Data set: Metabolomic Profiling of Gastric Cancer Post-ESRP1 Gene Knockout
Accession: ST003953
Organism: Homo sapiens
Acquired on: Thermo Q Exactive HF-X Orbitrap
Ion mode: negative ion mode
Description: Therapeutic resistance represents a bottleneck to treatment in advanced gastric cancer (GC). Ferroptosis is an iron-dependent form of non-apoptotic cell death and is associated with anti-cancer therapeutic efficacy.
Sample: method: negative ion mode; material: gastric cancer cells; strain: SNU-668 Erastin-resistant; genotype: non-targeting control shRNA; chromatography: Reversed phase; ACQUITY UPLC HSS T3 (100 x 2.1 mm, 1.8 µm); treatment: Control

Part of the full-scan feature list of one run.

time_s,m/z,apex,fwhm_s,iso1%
35,136.8906,2.9e6,5,-
35,352.8607,2.2e6,5,-
35,191.0189,2.1e6,4,-
35,251.9888,1.9e6,5,-
35,410.8191,1.3e6,5,-
35,283.0681,1.1e6,5,-
35,303.0831,9.4e5,4,-
35,365.0495,7.6e5,5,-
35,158.9246,7.2e5,4,-
35,439.0850,7.0e5,5,-
35,292.9233,6.7e5,3,-
35,151.0592,6.5e5,5,-
35,230.0066,5.8e5,4,-
35,473.9263,5.5e5,4,-
35,218.0664,4.9e5,2,-
35,426.7927,4.8e5,5,-
35,247.9939,4.6e5,3,-
35,450.8376,4.5e5,4,-
35,412.8164,4.4e5,5,-
35,137.8908,4.3e5,6,-
35,306.8348,4.1e5,10,-
35,444.0316,3.7e5,5,-
35,246.0728,3.4e5,5,-
35,130.0499,3.1e6,5,-
35,116.0706,2.9e6,13,-
35,314.9051,2.8e6,5,-
35,341.0386,2.5e6,3,-
35,302.0513,1.7e6,4,-
35,342.0435,1.6e6,5,-
35,180.0658,1.6e6,6,-
35,175.0353,1.4e6,4,-
35,252.9728,1.3e6,4,-
35,71.0127,1.2e6,5,-
35,293.9994,1.1e6,3,-
35,135.8938,1.1e6,4,-
35,318.8764,1.0e6,4,-
35,404.0529,9.7e5,3,-
35,426.0352,9.4e5,6,-
35,240.0509,7.3e5,4,-
35,434.8634,6.0e5,3,-
35,164.0111,5.3e5,2,-
35,193.8149,4.8e5,6,-
35,244.1298,4.4e5,2,-
35,387.0090,3.8e5,2,-
36,98.9727,1.9e6,13,-
36,155.8647,1.4e6,6,-
36,448.0169,9.7e5,6,-
36,587.0285,9.6e5,11,-
36,330.8788,8.5e5,4,-
36,463.9900,4.7e5,6,-
36,154.9160,4.1e5,7,-
36,315.9810,4.0e5,3,-
36,226.0117,3.7e5,3,-
36,285.0726,3.0e5,3,-
36,148.0428,3.5e6,4,-
36,275.0172,1.4e6,10,-
36,343.9943,1.0e6,8,-
36,686.0137,7.5e5,6,-
36,338.9882,5.8e5,8,-
36,249.0027,5.7e5,4,-
36,763.9872,4.7e5,8,-
37,726.0320,1.5e6,4,-
37,402.9939,1.4e6,9,-
37,216.9186,8.1e5,6,-
37,98.9548,6.2e5,16,-
37,78.9455,5.9e5,8,-
37,748.0138,6.9e5,4,-
37,535.0361,4.6e5,11,-
38,108.9008,3.4e6,2,-
38,164.8352,2.1e6,5,-
38,153.8676,1.7e6,7,-
38,266.9417,6.2e5,16,-
38,158.8458,5.4e5,11,-
38,80.9622,4.6e5,3,-
38,701.9874,4.4e5,9,-
38,644.0290,1.2e6,10,-
38,201.8013,6.7e5,5,-
38,603.0031,3.2e5,9,-
39,231.0314,6.8e5,4,-
39,322.1139,3.5e5,5,-
39,742.0055,3.5e5,5,-
39,426.0213,2.7e6,10,14
39,204.9411,5.0e5,11,-
39,448.0028,3.7e5,5,-
39,220.9151,2.8e5,7,-
40,146.9695,7.0e5,15,-
40,199.0371,8.5e5,5,-
40,382.9838,5.6e5,6,-
40,396.9605,5.0e5,5,-
40,402.9685,4.8e5,4,-
40,206.9381,4.5e5,17,-
41,421.0051,7.4e5,10,-
41,435.0415,3.5e5,4,-
41,246.9443,3.3e5,11,-
41,155.0089,2.4e6,5,-
41,442.0161,4.6e5,5,-
41,192.9694,2.9e5,5,-
42,171.9461,4.3e5,16,-
42,164.9566,3.2e5,6,-
42,274.9702,3.0e5,8,-
42,282.9154,2.8e5,8,-
42,613.1386,8.7e5,4,33
42,147.9854,6.0e5,17,-
42,184.9435,5.2e5,17,-
42,194.9725,3.1e5,14,-
42,233.1543,2.8e5,8,-
42,157.8620,8.7e5,12,-
42,182.9464,7.1e5,14,-
42,244.9470,6.6e5,12,-
42,616.9815,5.5e5,11,-
42,90.9871,5.4e5,8,-
43,213.8886,1.6e6,6,-
43,224.9567,1.3e6,14,-
43,215.8857,9.7e5,10,-
43,192.9754,5.6e5,16,-
43,238.9990,5.0e5,12,-
43,620.0191,4.7e5,4,-
43,122.8931,4.1e5,12,-
43,601.0081,1.4e6,14,-
43,742.0670,9.3e5,5,-
43,237.0017,9.1e5,10,-
43,201.8014,6.6e5,5,-
43,159.8591,5.9e5,7,-
43,154.9178,5.2e5,43,-
43,208.9733,5.1e5,12,-
43,73.0284,2.9e5,4,-
44,228.0985,3.2e5,6,-
44,230.8575,3.1e5,4,-
44,178.9196,3.0e5,13,-
44,404.0136,5.0e5,3,-
44,244.9682,2.8e5,13,-
45,663.0836,2.2e6,4,-
45,347.0394,1.8e6,3,-
45,420.0087,1.3e6,4,-
45,685.0666,9.2e5,6,-
45,482.0087,5.8e5,4,-
45,254.9762,4.4e5,2,-
45,701.0407,4.2e5,5,-
45,581.0306,3.2e5,14,-
45,215.0666,2.9e5,4,-
45,588.0734,2.9e5,6,-
45,186.0448,3.7e6,5,-
45,179.0553,2.4e6,8,-
45,217.0114,2.2e6,8,-
45,272.0895,2.1e6,12,-
45,384.0321,1.6e6,3,-
45,99.9247,1.2e6,9,-
45,541.0558,1.1e6,9,-
45,164.9529,8.8e5,13,-
45,117.9276,6.8e5,173,-
45,291.0569,5.8e5,3,-
45,463.9903,5.7e5,5,-
45,400.0056,5.4e5,5,-
45,293.9994,4.9e5,4,-
45,435.9826,4.8e5,3,-
45,422.0059,3.8e5,5,-
46,162.9561,2.9e6,13,-
46,243.9677,2.8e6,11,-
46,426.0352,8.5e5,6,-
46,231.9988,7.7e5,5,-
46,404.0528,6.0e5,4,-
46,258.9964,5.4e5,9,-
46,115.0198,5.2e5,8,-
46,247.0307,4.9e5,9,-
46,388.0134,4.3e5,5,-
46,253.9810,4.3e5,3,-
46,441.9905,3.6e5,5,-
46,622.9898,3.6e5,18,-
46,231.9671,3.5e5,7,-
46,457.9644,3.3e5,4,-
46,344.0318,2.5e6,5,12
46,401.9901,7.6e5,4,-
46,448.0170,6.9e5,5,-
46,403.9871,4.1e5,6,-
46,364.0354,3.9e5,6,-
46,188.9489,3.3e5,7,-
46,304.9892,3.0e5,10,-
47,225.0622,1.1e6,12,-
47,386.0163,1.1e6,5,-
47,99.9247,1.1e6,5,-
47,363.0347,8.6e5,7,-
47,698.0771,4.1e5,7,-
47,256.0936,2.9e5,7,-
47,157.0109,2.9e6,10,-
47,638.9632,3.7e5,14,-
47,129.0183,3.1e5,9,-
48,108.9008,2.7e6,10,-
48,172.9849,4.1e5,8,-
49,154.8798,3.4e5,14,-
50,720.0592,6.3e5,7,-
50,446.0597,3.3e5,14,-
50,662.1004,1.6e6,6,-
50,760.0777,5.7e5,5,-
50,167.0201,4.1e5,10,-
50,782.0585,3.1e5,6,-
51,132.0291,3.3e6,3,-
51,191.0189,1.3e6,9,-
51,173.0923,5.1e5,9,-
51,91.0192,4.6e5,4,-
51,151.0606,4.1e5,7,-
